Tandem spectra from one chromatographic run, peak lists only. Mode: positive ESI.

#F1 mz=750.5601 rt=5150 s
- Low abundance (up to 5%): 111.8407 / 160.0944 / 191.8783 / 211.7828 / 253.0314 / 264.8020 / 273.2599 / 322.9127 / 372.1589 / 452.0820 / 633.6505 / 725.4799
- Less abundant (5 to 20%): 146.9810 / 186.0776 / 456.0139 / 626.5884
- Abundant (over 20%): 184.0739 / 185.0777

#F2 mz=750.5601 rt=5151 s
- Less abundant (5 to 20%): 361.3934 / 387.3877 / 477.5354 / 535.4649 / 627.7713 / 691.6401 / 702.9994 / 706.9958 / 707.6497
- Abundant (over 20%): 184.0116 / 364.3160 / 390.4222 / 392.4141 / 626.7673 / 663.5452 / 690.6193 / 732.7675 / 733.9224

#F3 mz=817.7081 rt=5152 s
- Low abundance (up to 5%): 341.1036 / 632.7224 / 729.7260 / 757.7485 / 759.6562 / 774.6185 / 800.8043
- Less abundant (5 to 20%): 185.0132 / 186.0779 / 758.8044
- Abundant (over 20%): 183.9612 / 799.7712

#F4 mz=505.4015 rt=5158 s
- Less abundant (5 to 20%): 218.9773 / 283.3402 / 321.1854 / 415.4348 / 417.3781 / 419.1533 / 420.0456 / 433.4584 / 445.2710 / 446.3067 / 449.3737 / 451.8038 / 459.3922 / 483.2723 / 488.5337
- Abundant (over 20%): 447.3631 / 487.4206 / 496.9861

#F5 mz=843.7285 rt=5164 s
- Low abundance (up to 5%): 184.8502 / 573.8025 / 601.5701 / 745.8401 / 758.7361 / 759.7081 / 768.2725 / 786.5632 / 826.8405
- Less abundant (5 to 20%): 783.7015 / 784.6190 / 785.6217
- Abundant (over 20%): 183.9545 / 825.7244

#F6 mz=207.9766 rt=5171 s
- Low abundance (up to 5%): 118.9265 / 125.9995 / 148.1131 / 166.0869 / 190.1583
- Abundant (over 20%): 207.9768

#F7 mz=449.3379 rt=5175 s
- Less abundant (5 to 20%): 85.0814 / 99.1136 / 179.0808 / 281.2780 / 289.1943 / 308.2797 / 349.4330 / 364.1739 / 406.4201 / 432.3192 / 433.0050
- Abundant (over 20%): 142.1327 / 290.1803 / 291.2379 / 309.2769 / 389.3957 / 391.1909 / 431.4024

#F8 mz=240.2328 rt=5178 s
- Low abundance (up to 5%): 182.9918
- Less abundant (5 to 20%): 86.0995 / 138.0630 / 139.0619 / 154.0449 / 164.1243 / 167.1404 / 179.0770 / 194.0952 / 197.0623 / 198.1698 / 199.0204 / 212.1410
- Abundant (over 20%): 180.0735 / 181.0763 / 182.0211 / 222.1410 / 223.0926

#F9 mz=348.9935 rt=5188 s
- Abundant (over 20%): 112.0752 / 134.9203 / 270.2581

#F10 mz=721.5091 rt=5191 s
- Less abundant (5 to 20%): 289.2294 / 469.2614 / 477.5565 / 490.1992 / 584.6981 / 585.5033 / 589.7119 / 595.6268 / 620.7654 / 636.3427 / 663.5521 / 686.0815 / 704.5990
- Abundant (over 20%): 184.0496 / 574.6646 / 597.7136 / 661.6581 / 703.7643

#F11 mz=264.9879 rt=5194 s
- Low abundance (up to 5%): 133.1418 / 207.0037 / 247.9722
- Less abundant (5 to 20%): 221.9933
- Abundant (over 20%): 222.9774 / 223.9786 / 224.9793 / 264.9875

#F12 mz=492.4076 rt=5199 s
- Less abundant (5 to 20%): 165.0993 / 180.0459 / 220.0463 / 325.2886 / 349.3425 / 360.2237 / 361.1986 / 403.2032 / 408.2552 / 419.3535 / 435.3737 / 450.4036 / 476.5386
- Abundant (over 20%): 407.2905 / 432.3590 / 434.4435 / 474.4772 / 475.3773

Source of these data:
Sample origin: Homo sapiens
Acquired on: LTQ Orbitrap Velos
Material: primary lung fibroblasts
Method: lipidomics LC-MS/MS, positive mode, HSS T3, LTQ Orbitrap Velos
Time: 48 h
Treatment: mock infection (no virus)
Title: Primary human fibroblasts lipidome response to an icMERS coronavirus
